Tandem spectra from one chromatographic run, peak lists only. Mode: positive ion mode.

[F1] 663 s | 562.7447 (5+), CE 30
# M/Z | I
199.125 | 0.70
199.627 | 0.12
221.139 | 1.00
221.640 | 0.16
229.652 | 0.14
243.152 | 0.39
243.653 | 0.12
251.664 | 0.11
265.165 | 0.31
270.840 | 0.12
283.175 | 0.18
309.191 | 0.12
327.202 | 0.15
353.217 | 0.11

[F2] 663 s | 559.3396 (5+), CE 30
# M/Z | I
199.125 | 0.76
199.627 | 0.20
219.122 | 0.09
221.139 | 1.00
221.640 | 0.18
243.152 | 0.37
243.653 | 0.10
265.165 | 0.24
283.175 | 0.21
309.191 | 0.11
327.202 | 0.15
371.228 | 0.13
415.256 | 0.14
459.280 | 0.10

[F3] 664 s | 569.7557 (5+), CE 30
# M/Z | I
199.125 | 0.66
207.639 | 0.20
221.139 | 1.00
221.641 | 0.19
229.652 | 0.31
243.152 | 0.46
251.664 | 0.24
265.164 | 0.31
273.679 | 0.16
283.176 | 0.20
285.516 | 0.15
300.192 | 0.15
327.202 | 0.18
567.152 | 0.24

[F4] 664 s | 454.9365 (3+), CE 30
# M/Z | I
110.036 | 1.00
110.538 | 0.14
133.086 | 0.44
149.023 | 0.10
176.075 | 0.10
177.112 | 0.15
193.049 | 0.18
237.076 | 0.08
273.133 | 0.13
281.102 | 0.17
295.147 | 0.14
317.159 | 0.13
325.128 | 0.19
369.154 | 0.15

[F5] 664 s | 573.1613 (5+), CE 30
# M/Z | I
199.125 | 0.53
199.626 | 0.14
207.639 | 0.15
221.139 | 1.00
229.652 | 0.28
243.152 | 0.42
251.665 | 0.35
265.165 | 0.28
273.678 | 0.24
283.175 | 0.20
285.516 | 0.15
295.692 | 0.14
300.191 | 0.23
353.217 | 0.13

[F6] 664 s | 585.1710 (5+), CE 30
# M/Z | I
221.139 | 1.00
229.652 | 0.33
243.152 | 0.37
251.665 | 0.28
265.165 | 0.22
273.678 | 0.23
578.363 | 0.22
578.562 | 0.65
578.762 | 0.58
578.963 | 0.22
581.770 | 0.26
581.967 | 0.63
582.167 | 0.51
582.367 | 0.23

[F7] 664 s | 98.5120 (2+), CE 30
# M/Z | I
55.055 | 0.16
56.943 | 0.14
57.935 | 0.29
67.843 | 0.64
70.066 | 0.14
72.937 | 0.17
79.055 | 0.23
81.070 | 1.00
87.004 | 0.38
88.004 | 0.10
113.964 | 0.26
115.964 | 0.11
131.974 | 0.19
197.083 | 0.08

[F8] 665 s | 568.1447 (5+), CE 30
# M/Z | I
199.125 | 0.70
199.627 | 0.14
221.139 | 1.00
221.640 | 0.15
243.152 | 0.36
243.652 | 0.17
265.165 | 0.26
283.176 | 0.19
327.202 | 0.14
564.603 | 0.32
564.851 | 0.35
565.101 | 0.18
679.416 | 0.13
723.445 | 0.12

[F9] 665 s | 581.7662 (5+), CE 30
# M/Z | I
221.139 | 1.00
221.640 | 0.18
229.652 | 0.33
243.152 | 0.42
251.665 | 0.37
265.164 | 0.37
270.839 | 0.23
273.678 | 0.28
283.175 | 0.19
285.516 | 0.24
295.692 | 0.16
305.866 | 0.18
309.191 | 0.18
353.216 | 0.18

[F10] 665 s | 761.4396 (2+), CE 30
# M/Z | I
110.036 | 0.21
133.086 | 0.34
149.024 | 0.15
177.112 | 0.12
193.050 | 0.39
237.076 | 1.00
238.079 | 0.09
281.102 | 0.21
325.129 | 0.06
369.155 | 0.05
752.928 | 0.11
753.429 | 0.08
761.441 | 0.48
1268.778 | 0.06

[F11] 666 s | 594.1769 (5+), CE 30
# M/Z | I
221.139 | 1.00
229.652 | 0.31
243.152 | 0.39
251.665 | 0.26
265.165 | 0.24
273.678 | 0.21
295.691 | 0.19
587.168 | 0.31
587.368 | 0.43
587.568 | 0.48
587.768 | 0.19
590.573 | 0.30
590.773 | 0.55
590.972 | 0.42

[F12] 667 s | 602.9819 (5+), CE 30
# M/Z | I
221.139 | 1.00
229.652 | 0.28
243.152 | 0.33
251.665 | 0.27
273.678 | 0.25
595.971 | 0.28
596.172 | 0.66
596.373 | 0.64
596.574 | 0.31
599.378 | 0.47
599.578 | 0.78
599.778 | 0.78
599.979 | 0.33
602.982 | 0.23

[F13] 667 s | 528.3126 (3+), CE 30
# M/Z | I
110.036 | 0.16
133.086 | 0.40
149.023 | 0.22
177.112 | 0.17
193.049 | 0.66
194.053 | 0.06
221.139 | 0.07
237.076 | 1.00
238.079 | 0.11
281.102 | 0.06
656.905 | 0.07
657.407 | 0.05
665.420 | 0.07
665.921 | 0.06

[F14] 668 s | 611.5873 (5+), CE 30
# M/Z | I
221.139 | 1.00
229.652 | 0.22
243.152 | 0.37
251.665 | 0.25
265.165 | 0.22
273.678 | 0.25
604.778 | 0.25
604.978 | 0.37
605.179 | 0.41
605.380 | 0.28
608.184 | 0.30
608.384 | 0.67
608.584 | 0.67
608.784 | 0.37

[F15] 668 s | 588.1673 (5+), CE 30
# M/Z | I
221.139 | 0.25
243.152 | 0.07
346.192 | 0.11
348.208 | 0.22
392.197 | 0.11
405.204 | 0.07
406.213 | 0.18
421.236 | 0.16
464.218 | 1.00
465.226 | 0.49
466.235 | 0.09
584.561 | 0.07
584.762 | 0.11
584.964 | 0.11

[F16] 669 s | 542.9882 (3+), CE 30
# M/Z | I
133.086 | 0.48
149.023 | 0.28
177.112 | 0.21
193.050 | 0.84
194.053 | 0.07
199.125 | 0.05
221.139 | 0.10
237.076 | 1.00
238.079 | 0.11
281.103 | 0.07
678.919 | 0.07
687.434 | 0.11
687.935 | 0.06
709.445 | 0.05

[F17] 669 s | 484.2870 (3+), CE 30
# M/Z | I
110.036 | 1.00
110.538 | 0.13
133.086 | 0.44
149.024 | 0.11
176.076 | 0.09
177.112 | 0.16
193.050 | 0.17
237.076 | 0.11
281.102 | 0.21
295.147 | 0.10
317.160 | 0.09
325.129 | 0.15
339.173 | 0.09
369.155 | 0.11

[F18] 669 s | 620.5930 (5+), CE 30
# M/Z | I
221.139 | 1.00
229.652 | 0.28
243.152 | 0.37
251.665 | 0.31
265.165 | 0.28
613.582 | 0.23
613.783 | 0.55
613.984 | 0.39
614.182 | 0.24
616.989 | 0.36
617.189 | 0.88
617.389 | 0.63
617.590 | 0.30
620.593 | 0.31

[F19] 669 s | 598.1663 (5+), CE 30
# M/Z | I
221.139 | 1.00
221.640 | 0.13
229.652 | 0.22
243.152 | 0.46
251.665 | 0.13
265.166 | 0.31
270.840 | 0.17
273.679 | 0.13
283.176 | 0.19
285.516 | 0.13
309.191 | 0.15
327.202 | 0.16
593.973 | 0.13
782.145 | 0.14

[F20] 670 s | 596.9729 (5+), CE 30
# M/Z | I
221.139 | 1.00
229.652 | 0.18
243.152 | 0.39
251.665 | 0.26
265.164 | 0.29
273.678 | 0.16
283.175 | 0.21
309.190 | 0.15
590.364 | 0.15
593.368 | 0.22
593.569 | 0.34
593.769 | 0.17
593.971 | 0.17
596.973 | 0.18

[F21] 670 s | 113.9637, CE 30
# M/Z | I
51.310 | 0.45
69.853 | 1.00
75.054 | 0.54
76.971 | 0.56
89.656 | 0.46
96.944 | 0.49
97.426 | 0.58

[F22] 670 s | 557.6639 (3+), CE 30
# M/Z | I
124.081 | 0.06
133.086 | 0.57
149.023 | 0.33
177.112 | 0.25
193.050 | 0.94
194.053 | 0.08
199.125 | 0.06
221.138 | 0.14
237.076 | 1.00
238.079 | 0.10
281.102 | 0.06
709.446 | 0.10
709.948 | 0.07
731.460 | 0.06

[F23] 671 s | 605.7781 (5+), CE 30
# M/Z | I
219.123 | 0.14
221.139 | 1.00
221.641 | 0.14
229.652 | 0.23
243.152 | 0.36
251.665 | 0.18
265.165 | 0.28
283.175 | 0.20
598.969 | 0.22
602.176 | 0.20
602.373 | 0.57
602.574 | 0.46
602.775 | 0.22
605.783 | 0.21

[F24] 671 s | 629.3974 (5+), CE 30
# M/Z | I
221.139 | 0.97
229.652 | 0.21
243.152 | 0.36
251.665 | 0.19
265.165 | 0.28
622.390 | 0.26
622.588 | 0.50
622.790 | 0.43
625.793 | 0.40
625.993 | 1.00
626.194 | 0.96
626.394 | 0.45
626.593 | 0.21
629.402 | 0.45

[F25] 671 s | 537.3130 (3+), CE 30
# M/Z | I
124.080 | 0.16
131.070 | 0.11
133.086 | 1.00
146.093 | 0.11
149.024 | 0.27
155.099 | 0.10
177.112 | 0.49
193.049 | 0.62
199.125 | 0.10
221.139 | 0.22
237.076 | 0.94
238.079 | 0.13
243.152 | 0.10
281.102 | 0.16

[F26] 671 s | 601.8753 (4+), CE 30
# M/Z | I
177.112 | 1.00
199.125 | 0.33
205.107 | 0.20
221.138 | 0.54
229.652 | 0.20
243.151 | 0.22
243.650 | 0.20
265.165 | 0.16
265.662 | 0.18
287.675 | 0.16
597.620 | 0.23
597.870 | 0.39
598.121 | 0.24
723.443 | 0.21

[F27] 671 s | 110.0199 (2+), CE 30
# M/Z | I
50.113 | 0.92
58.786 | 0.95
66.835 | 0.71
76.762 | 0.74
80.489 | 0.80
87.444 | 0.73
100.559 | 0.75
157.087 | 1.00
171.884 | 0.79

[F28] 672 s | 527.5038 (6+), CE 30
# M/Z | I
221.139 | 1.00
221.640 | 0.14
229.652 | 0.17
237.076 | 1.00
243.152 | 0.37
251.665 | 0.16
265.165 | 0.27
281.103 | 0.20
283.174 | 0.13
325.128 | 0.14
369.157 | 0.12
452.257 | 0.19
466.934 | 0.24
472.608 | 0.21

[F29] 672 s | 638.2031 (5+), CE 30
# M/Z | I
221.139 | 1.00
229.652 | 0.26
243.152 | 0.33
251.664 | 0.22
265.165 | 0.26
283.175 | 0.24
317.704 | 0.20
631.394 | 0.41
631.594 | 0.43
634.600 | 0.48
634.799 | 0.94
634.999 | 0.83
635.200 | 0.61
638.207 | 0.38

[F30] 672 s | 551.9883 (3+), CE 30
# M/Z | I
124.081 | 0.14
131.070 | 0.07
133.086 | 0.77
146.094 | 0.07
149.023 | 0.27
177.112 | 0.34
193.050 | 0.58
199.125 | 0.11
221.139 | 0.19
237.076 | 1.00
238.079 | 0.09
243.151 | 0.09
265.165 | 0.07
281.102 | 0.17

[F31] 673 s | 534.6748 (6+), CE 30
# M/Z | I
221.139 | 1.00
221.640 | 0.17
229.653 | 0.18
237.077 | 0.30
243.152 | 0.43
243.653 | 0.11
251.666 | 0.18
265.165 | 0.34
270.841 | 0.11
273.677 | 0.14
283.176 | 0.19
285.516 | 0.12
327.202 | 0.17
415.254 | 0.13

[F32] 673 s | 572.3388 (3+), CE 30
# M/Z | I
124.081 | 0.04
133.086 | 0.42
149.023 | 0.27
177.112 | 0.19
193.050 | 0.59
194.053 | 0.05
199.125 | 0.05
221.139 | 0.10
237.076 | 1.00
238.079 | 0.10
281.102 | 0.08
722.946 | 0.05
731.460 | 0.12
731.960 | 0.08

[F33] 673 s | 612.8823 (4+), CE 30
# M/Z | I
177.112 | 1.00
199.125 | 0.28
205.107 | 0.14
221.139 | 0.58
221.639 | 0.14
229.652 | 0.15
243.152 | 0.19
243.650 | 0.15
608.628 | 0.38
608.877 | 0.41
609.127 | 0.20
612.884 | 0.26
723.444 | 0.17
767.470 | 0.18

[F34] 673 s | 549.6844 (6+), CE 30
# M/Z | I
229.652 | 0.64
237.077 | 0.45
243.152 | 1.00
251.665 | 0.50
265.165 | 0.66
273.678 | 0.33
283.174 | 0.53
295.691 | 0.32
300.192 | 0.30
309.191 | 0.33
327.202 | 0.39
353.218 | 0.33
543.842 | 0.34
652.410 | 0.32

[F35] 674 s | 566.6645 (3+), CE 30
# M/Z | I
124.081 | 0.08
133.086 | 0.62
146.094 | 0.06
149.024 | 0.24
155.099 | 0.06
177.112 | 0.32
193.050 | 0.58
199.125 | 0.09
221.139 | 0.17
237.076 | 1.00
238.080 | 0.09
243.152 | 0.07
281.102 | 0.14
731.460 | 0.06

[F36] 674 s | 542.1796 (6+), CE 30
# M/Z | I
229.652 | 0.19
237.076 | 1.00
243.152 | 0.30
243.654 | 0.16
251.665 | 0.16
265.165 | 0.27
281.102 | 0.25
283.175 | 0.19
309.191 | 0.13
325.129 | 0.18
466.933 | 0.14
481.609 | 0.14
487.283 | 0.19
537.318 | 0.15

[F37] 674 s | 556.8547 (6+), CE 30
# M/Z | I
229.652 | 0.36
237.076 | 1.00
243.152 | 0.48
251.665 | 0.26
265.164 | 0.33
273.678 | 0.26
281.103 | 0.23
283.175 | 0.29
295.690 | 0.18
309.191 | 0.18
327.201 | 0.18
551.180 | 0.24
551.348 | 0.23
709.445 | 0.20

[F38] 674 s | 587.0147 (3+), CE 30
# M/Z | I
133.086 | 0.45
149.024 | 0.22
177.112 | 0.21
193.050 | 0.65
194.053 | 0.06
199.125 | 0.05
221.139 | 0.10
237.076 | 1.00
238.079 | 0.11
281.102 | 0.08
581.340 | 0.05
744.958 | 0.06
753.472 | 0.13
753.974 | 0.08

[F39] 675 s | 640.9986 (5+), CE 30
# M/Z | I
221.139 | 1.00
229.652 | 0.25
243.151 | 0.40
251.666 | 0.19
265.165 | 0.32
273.678 | 0.13
283.175 | 0.19
353.217 | 0.13
634.393 | 0.18
637.394 | 0.25
637.596 | 0.49
637.795 | 0.49
637.996 | 0.13
641.000 | 0.32

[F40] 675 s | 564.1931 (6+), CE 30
# M/Z | I
237.076 | 0.37
243.152 | 1.00
251.665 | 0.59
265.165 | 0.78
273.678 | 0.35
283.175 | 0.56
309.191 | 0.41
327.203 | 0.37
353.217 | 0.30
415.253 | 0.30
547.334 | 0.31
558.519 | 0.48
558.686 | 0.41
558.852 | 0.40

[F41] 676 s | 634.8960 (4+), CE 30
# M/Z | I
175.096 | 0.16
177.112 | 1.00
199.125 | 0.30
205.107 | 0.18
221.139 | 0.56
243.152 | 0.17
251.665 | 0.17
265.165 | 0.15
510.140 | 0.20
630.643 | 0.24
630.891 | 0.44
631.140 | 0.20
634.899 | 0.29
767.472 | 0.20

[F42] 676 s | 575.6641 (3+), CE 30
# M/Z | I
124.081 | 0.17
131.070 | 0.09
133.086 | 1.00
146.094 | 0.12
149.024 | 0.18
155.099 | 0.12
177.112 | 0.53
193.050 | 0.37
199.125 | 0.16
221.139 | 0.26
237.076 | 0.72
243.152 | 0.10
265.165 | 0.09
281.103 | 0.12

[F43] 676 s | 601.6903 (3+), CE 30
# M/Z | I
133.086 | 0.43
149.024 | 0.25
177.112 | 0.21
193.050 | 0.63
194.053 | 0.05
199.126 | 0.05
221.139 | 0.11
229.652 | 0.05
237.076 | 1.00
238.079 | 0.11
281.102 | 0.08
596.015 | 0.05
775.486 | 0.13
775.985 | 0.09

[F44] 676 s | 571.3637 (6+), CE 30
# M/Z | I
237.076 | 1.00
243.152 | 0.49
251.665 | 0.23
265.165 | 0.37
273.678 | 0.20
281.102 | 0.19
283.175 | 0.24
309.191 | 0.17
325.129 | 0.16
327.201 | 0.17
353.217 | 0.15
510.960 | 0.14
516.635 | 0.19
531.310 | 0.17

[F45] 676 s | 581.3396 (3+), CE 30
# M/Z | I
124.081 | 0.18
131.070 | 0.10
133.086 | 1.00
146.094 | 0.14
149.024 | 0.16
155.099 | 0.10
177.112 | 0.56
193.050 | 0.27
199.125 | 0.19
221.139 | 0.31
237.076 | 0.40
243.152 | 0.13
265.165 | 0.08
281.102 | 0.09

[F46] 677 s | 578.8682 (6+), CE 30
# M/Z | I
243.152 | 1.00
251.666 | 0.40
265.165 | 0.61
273.679 | 0.39
283.175 | 0.49
295.691 | 0.31
309.192 | 0.32
317.704 | 0.38
327.201 | 0.27
560.411 | 0.28
573.193 | 0.55
573.360 | 0.64
576.032 | 0.47
679.415 | 0.29

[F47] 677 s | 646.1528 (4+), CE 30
# M/Z | I
177.112 | 1.00
193.050 | 0.23
199.125 | 0.34
221.139 | 0.58
229.652 | 0.17
243.152 | 0.25
243.651 | 0.18
251.664 | 0.20
265.663 | 0.17
641.648 | 0.29
641.898 | 0.53
642.148 | 0.45
646.153 | 0.72
767.469 | 0.18

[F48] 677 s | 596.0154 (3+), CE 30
# M/Z | I
124.081 | 0.13
131.070 | 0.08
133.086 | 0.89
146.094 | 0.08
149.024 | 0.29
155.099 | 0.09
177.112 | 0.45
193.050 | 0.56
199.125 | 0.13
221.139 | 0.23
237.076 | 1.00
238.079 | 0.15
243.152 | 0.08
281.102 | 0.20

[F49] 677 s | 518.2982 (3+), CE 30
# M/Z | I
110.036 | 1.00
110.538 | 0.09
124.081 | 0.10
133.086 | 0.64
149.024 | 0.15
176.076 | 0.11
177.112 | 0.32
193.050 | 0.30
199.125 | 0.08
221.139 | 0.14
237.076 | 0.24
281.102 | 0.18
325.129 | 0.14
369.155 | 0.08

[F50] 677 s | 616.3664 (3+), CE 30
# M/Z | I
133.086 | 0.42
149.023 | 0.22
177.112 | 0.20
193.050 | 0.57
194.053 | 0.07
221.139 | 0.09
237.076 | 1.00
238.079 | 0.13
281.102 | 0.10
325.128 | 0.05
611.026 | 0.06
616.368 | 0.05
797.499 | 0.09
798.000 | 0.11

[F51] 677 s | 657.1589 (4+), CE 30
# M/Z | I
199.126 | 0.37
205.107 | 0.21
221.139 | 0.75
229.652 | 0.20
243.151 | 0.24
251.664 | 0.20
265.165 | 0.19
265.663 | 0.21
652.656 | 0.46
652.904 | 0.68
653.154 | 0.42
653.404 | 0.22
657.160 | 1.00
811.499 | 0.26

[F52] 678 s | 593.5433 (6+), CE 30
# M/Z | I
251.665 | 0.63
265.165 | 1.00
270.841 | 0.30
273.678 | 0.45
283.175 | 0.57
295.693 | 0.32
309.191 | 0.42
317.705 | 0.30
327.201 | 0.42
353.217 | 0.35
371.228 | 0.30
587.868 | 0.78
588.033 | 0.41
590.872 | 0.47

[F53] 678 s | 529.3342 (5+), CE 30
# M/Z | I
190.120 | 0.16
193.049 | 0.21
199.125 | 0.69
199.627 | 0.21
205.107 | 0.16
221.139 | 1.00
229.652 | 0.14
237.076 | 0.13
243.152 | 0.37
251.664 | 0.13
265.165 | 0.24
281.102 | 0.19
283.175 | 0.22
327.200 | 0.13

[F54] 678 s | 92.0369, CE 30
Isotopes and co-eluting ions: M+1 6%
# M/Z | I
52.019 | 1.00
89.002 | 0.57

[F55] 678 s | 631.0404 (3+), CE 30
# M/Z | I
133.086 | 0.48
149.023 | 0.25
177.112 | 0.25
193.049 | 0.71
194.053 | 0.07
221.138 | 0.12
237.076 | 1.00
238.079 | 0.11
281.102 | 0.09
625.367 | 0.09
625.700 | 0.06
631.042 | 0.10
819.510 | 0.12
820.012 | 0.09

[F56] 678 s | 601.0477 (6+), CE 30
# M/Z | I
251.664 | 0.66
265.165 | 1.00
273.677 | 0.50
281.102 | 0.85
283.175 | 0.70
309.190 | 0.49
325.129 | 0.63
353.217 | 0.55
560.662 | 0.59
595.212 | 0.56
595.373 | 0.78
595.539 | 0.50
596.015 | 0.57
596.350 | 0.53

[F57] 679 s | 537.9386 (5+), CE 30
# M/Z | I
193.050 | 0.48
199.125 | 0.58
205.107 | 0.17
221.139 | 1.00
229.651 | 0.20
237.076 | 0.53
243.152 | 0.37
243.651 | 0.18
251.664 | 0.18
265.164 | 0.24
281.102 | 0.34
283.174 | 0.20
325.128 | 0.18
534.534 | 0.20

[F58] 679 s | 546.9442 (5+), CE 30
# M/Z | I
193.050 | 0.89
198.089 | 0.23
199.125 | 0.54
221.139 | 1.00
237.076 | 0.98
243.152 | 0.39
265.165 | 0.28
281.102 | 0.92
325.129 | 0.61
369.154 | 0.36
541.976 | 0.20
543.340 | 0.22
543.540 | 0.26
679.419 | 0.27

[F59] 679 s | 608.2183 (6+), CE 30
# M/Z | I
251.665 | 0.54
265.165 | 1.00
273.679 | 0.35
283.175 | 0.60
295.692 | 0.33
303.170 | 0.34
304.173 | 0.32
309.191 | 0.37
327.202 | 0.37
353.216 | 0.39
415.255 | 0.30
605.382 | 0.57
605.547 | 0.39
605.712 | 0.54

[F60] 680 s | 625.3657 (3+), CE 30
# M/Z | I
131.070 | 0.10
133.086 | 1.00
146.094 | 0.12
149.023 | 0.22
155.099 | 0.10
177.112 | 0.57
193.049 | 0.47
199.125 | 0.18
221.138 | 0.29
237.076 | 0.98
238.079 | 0.13
243.151 | 0.12
251.665 | 0.09
281.102 | 0.18

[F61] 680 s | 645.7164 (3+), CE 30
# M/Z | I
133.086 | 0.48
149.023 | 0.22
177.112 | 0.24
193.049 | 0.59
199.125 | 0.06
221.138 | 0.11
237.076 | 1.00
238.079 | 0.09
281.102 | 0.12
325.128 | 0.06
640.041 | 0.08
645.718 | 0.13
841.523 | 0.12
842.026 | 0.08

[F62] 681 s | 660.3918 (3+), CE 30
# M/Z | I
149.023 | 0.20
177.112 | 0.23
193.049 | 0.52
199.125 | 0.06
221.139 | 0.10
237.076 | 1.00
238.079 | 0.12
281.102 | 0.13
325.128 | 0.06
654.716 | 0.06
655.051 | 0.07
660.394 | 0.11
863.537 | 0.09
864.038 | 0.10

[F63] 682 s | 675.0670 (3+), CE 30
# M/Z | I
149.023 | 0.19
177.112 | 0.23
193.049 | 0.48
199.125 | 0.06
221.139 | 0.12
237.076 | 1.00
238.079 | 0.12
281.102 | 0.13
325.128 | 0.05
669.393 | 0.07
669.727 | 0.10
675.067 | 0.12
885.551 | 0.09
886.052 | 0.11

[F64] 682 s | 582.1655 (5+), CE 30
# M/Z | I
199.627 | 0.17
221.139 | 1.00
221.640 | 0.18
229.652 | 0.20
237.076 | 0.73
243.152 | 0.40
243.652 | 0.16
251.665 | 0.15
265.165 | 0.30
281.102 | 0.26
283.176 | 0.26
325.129 | 0.17
578.759 | 0.25
578.961 | 0.25

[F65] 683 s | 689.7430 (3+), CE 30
# M/Z | I
149.023 | 0.18
177.112 | 0.24
193.049 | 0.49
199.125 | 0.07
221.138 | 0.12
237.076 | 1.00
238.079 | 0.12
281.102 | 0.15
325.128 | 0.07
684.068 | 0.09
684.401 | 0.10
689.744 | 0.20
907.563 | 0.10
908.065 | 0.10

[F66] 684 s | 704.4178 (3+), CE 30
# M/Z | I
149.023 | 0.23
177.112 | 0.25
193.050 | 0.50
199.125 | 0.07
221.138 | 0.11
237.076 | 1.00
238.079 | 0.12
281.102 | 0.22
325.128 | 0.11
698.744 | 0.07
699.077 | 0.09
704.419 | 0.20
929.576 | 0.08
930.080 | 0.08

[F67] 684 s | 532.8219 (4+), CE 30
# M/Z | I
149.023 | 0.31
177.112 | 0.60
193.049 | 0.83
199.125 | 0.19
221.138 | 0.29
237.076 | 1.00
238.079 | 0.13
243.151 | 0.12
281.102 | 0.34
325.128 | 0.23
369.155 | 0.15
510.782 | 0.11
524.777 | 0.12
704.750 | 0.11

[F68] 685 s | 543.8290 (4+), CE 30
# M/Z | I
155.099 | 0.08
177.112 | 0.41
193.049 | 0.67
194.053 | 0.07
199.125 | 0.13
221.139 | 0.21
237.076 | 1.00
238.079 | 0.13
243.152 | 0.10
251.665 | 0.08
281.102 | 0.09
719.093 | 0.11
719.430 | 0.11
719.762 | 0.07

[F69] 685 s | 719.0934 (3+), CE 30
# M/Z | I
149.023 | 0.23
177.112 | 0.25
193.049 | 0.56
221.138 | 0.11
237.076 | 1.00
238.079 | 0.11
281.102 | 0.24
325.128 | 0.12
369.155 | 0.06
713.419 | 0.12
713.752 | 0.08
719.092 | 0.28
951.589 | 0.09
952.089 | 0.09

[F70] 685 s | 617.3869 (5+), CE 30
# M/Z | I
221.138 | 1.00
229.652 | 0.16
237.076 | 0.28
243.152 | 0.40
251.665 | 0.18
265.166 | 0.30
281.102 | 0.26
283.176 | 0.20
325.128 | 0.17
611.028 | 0.28
613.982 | 0.30
614.185 | 0.16
614.386 | 0.15
617.391 | 0.27

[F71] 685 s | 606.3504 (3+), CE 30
# M/Z | I
133.086 | 0.57
148.076 | 0.23
149.023 | 0.13
166.086 | 1.00
177.112 | 0.31
180.102 | 0.11
193.050 | 0.20
199.125 | 0.08
221.139 | 0.14
237.076 | 0.17
273.160 | 0.11
281.102 | 0.14
291.171 | 0.57
325.128 | 0.09

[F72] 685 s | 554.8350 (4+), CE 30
# M/Z | I
155.099 | 0.09
177.112 | 0.44
193.050 | 0.73
199.125 | 0.12
221.139 | 0.22
229.652 | 0.07
237.076 | 1.00
238.079 | 0.14
243.152 | 0.08
281.102 | 0.15
325.128 | 0.11
369.155 | 0.08
733.769 | 0.13
734.103 | 0.12

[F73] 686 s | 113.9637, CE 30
# M/Z | I
69.853 | 1.00
71.980 | 0.47

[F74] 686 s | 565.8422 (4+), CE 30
# M/Z | I
168.107 | 0.06
177.112 | 0.41
193.050 | 0.68
194.053 | 0.08
199.125 | 0.14
221.139 | 0.22
229.652 | 0.06
237.076 | 1.00
238.079 | 0.13
243.152 | 0.07
281.102 | 0.13
325.129 | 0.07
748.780 | 0.10
749.111 | 0.08

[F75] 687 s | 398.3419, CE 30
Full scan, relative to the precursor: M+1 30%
# M/Z | I
98.096 | 0.02
398.341 | 1.00

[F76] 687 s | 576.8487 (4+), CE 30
# M/Z | I
176.075 | 0.07
177.112 | 0.46
193.050 | 0.74
194.053 | 0.08
199.125 | 0.12
221.139 | 0.24
237.076 | 1.00
238.079 | 0.14
243.152 | 0.08
281.102 | 0.22
325.128 | 0.13
369.154 | 0.10
763.123 | 0.06
763.455 | 0.08

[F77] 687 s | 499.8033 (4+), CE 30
# M/Z | I
149.023 | 0.23
176.075 | 0.29
177.112 | 1.00
193.050 | 0.79
198.088 | 0.21
199.125 | 0.33
221.139 | 0.36
237.076 | 0.34
280.989 | 0.35
281.103 | 0.72
325.128 | 0.58
369.156 | 0.34
431.007 | 0.25
474.025 | 0.23

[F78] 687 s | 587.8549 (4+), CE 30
# M/Z | I
177.112 | 0.39
193.050 | 0.71
194.053 | 0.08
199.125 | 0.14
221.139 | 0.24
229.652 | 0.06
237.076 | 1.00
238.079 | 0.13
243.152 | 0.10
281.102 | 0.13
325.129 | 0.06
583.851 | 0.09
778.130 | 0.09
778.465 | 0.06

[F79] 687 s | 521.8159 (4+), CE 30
# M/Z | I
146.094 | 0.20
149.023 | 0.26
155.099 | 0.21
176.075 | 0.37
177.112 | 1.00
193.050 | 0.63
198.089 | 0.26
199.125 | 0.20
221.138 | 0.50
237.076 | 0.48
281.102 | 0.87
325.129 | 0.64
369.155 | 0.41
413.180 | 0.19

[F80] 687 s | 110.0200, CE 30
# M/Z | I
50.434 | 0.74
70.499 | 0.96
98.734 | 1.00

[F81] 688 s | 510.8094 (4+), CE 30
# M/Z | I
149.023 | 0.22
177.112 | 0.41
193.050 | 0.53
237.076 | 0.22
265.071 | 0.27
281.102 | 0.29
309.097 | 0.23
319.242 | 0.22
325.128 | 0.24
337.252 | 0.52
456.311 | 1.00
457.314 | 0.45
474.322 | 0.58
475.325 | 0.28

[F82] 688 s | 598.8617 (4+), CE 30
# M/Z | I
168.107 | 0.07
177.112 | 0.40
193.049 | 0.69
194.053 | 0.09
199.125 | 0.11
221.138 | 0.21
237.076 | 1.00
238.079 | 0.13
243.152 | 0.09
281.102 | 0.22
325.128 | 0.12
369.154 | 0.09
594.856 | 0.10
792.808 | 0.08

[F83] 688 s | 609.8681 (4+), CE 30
# M/Z | I
177.112 | 0.41
193.050 | 0.70
194.053 | 0.07
199.125 | 0.13
221.138 | 0.20
237.076 | 1.00
238.079 | 0.12
243.151 | 0.09
281.102 | 0.17
325.129 | 0.07
605.611 | 0.09
605.863 | 0.15
606.114 | 0.08
807.480 | 0.08

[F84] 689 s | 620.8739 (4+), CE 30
# M/Z | I
177.112 | 0.40
193.049 | 0.76
194.053 | 0.09
199.125 | 0.13
221.139 | 0.21
237.076 | 1.00
238.079 | 0.12
243.151 | 0.08
281.102 | 0.24
325.128 | 0.14
369.155 | 0.10
616.619 | 0.08
616.870 | 0.18
617.120 | 0.10

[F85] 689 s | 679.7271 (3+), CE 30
# M/Z | I
149.024 | 0.45
176.076 | 0.24
177.112 | 0.98
193.050 | 1.00
198.089 | 0.18
199.126 | 0.26
221.138 | 0.50
237.076 | 0.78
281.102 | 0.79
325.129 | 0.57
369.155 | 0.28
674.055 | 0.27
674.386 | 0.28
679.729 | 0.30

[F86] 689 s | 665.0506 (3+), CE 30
# M/Z | I
146.094 | 0.08
149.023 | 0.39
155.099 | 0.08
177.112 | 0.47
193.050 | 1.00
194.053 | 0.10
199.125 | 0.13
221.139 | 0.25
237.076 | 0.82
238.079 | 0.10
243.151 | 0.08
281.102 | 0.28
325.129 | 0.17
369.155 | 0.12

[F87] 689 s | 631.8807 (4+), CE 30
# M/Z | I
177.112 | 0.42
193.050 | 0.69
194.053 | 0.07
199.125 | 0.13
221.139 | 0.23
237.076 | 1.00
238.079 | 0.13
243.152 | 0.07
281.102 | 0.18
325.128 | 0.09
627.625 | 0.09
627.876 | 0.18
628.126 | 0.10
631.884 | 0.08

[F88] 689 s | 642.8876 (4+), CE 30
# M/Z | I
177.112 | 0.42
193.050 | 0.74
199.125 | 0.12
221.139 | 0.21
237.076 | 1.00
238.079 | 0.12
243.152 | 0.08
281.102 | 0.20
325.129 | 0.12
369.155 | 0.08
638.634 | 0.12
638.883 | 0.20
639.132 | 0.12
642.890 | 0.08

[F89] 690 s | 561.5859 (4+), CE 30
# M/Z | I
155.099 | 0.15
176.076 | 0.23
177.112 | 0.92
193.050 | 1.00
198.089 | 0.13
199.125 | 0.28
221.138 | 0.49
237.076 | 0.64
243.151 | 0.16
281.102 | 0.58
283.175 | 0.12
325.128 | 0.36
369.155 | 0.23
413.182 | 0.14

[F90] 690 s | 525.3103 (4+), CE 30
# M/Z | I
146.094 | 0.11
149.024 | 0.42
155.099 | 0.15
175.096 | 0.11
176.076 | 0.26
177.112 | 0.68
193.050 | 1.00
198.089 | 0.15
199.125 | 0.17
221.138 | 0.38
237.076 | 0.60
281.102 | 0.42
325.129 | 0.34
369.155 | 0.19

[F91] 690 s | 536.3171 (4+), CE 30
# M/Z | I
149.024 | 0.38
155.099 | 0.13
176.076 | 0.19
177.112 | 0.68
193.050 | 1.00
198.089 | 0.16
199.126 | 0.23
221.139 | 0.31
237.076 | 0.61
243.152 | 0.15
281.102 | 0.39
325.129 | 0.27
369.155 | 0.16
413.180 | 0.11

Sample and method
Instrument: Thermo Scientific Q Exactive Plus
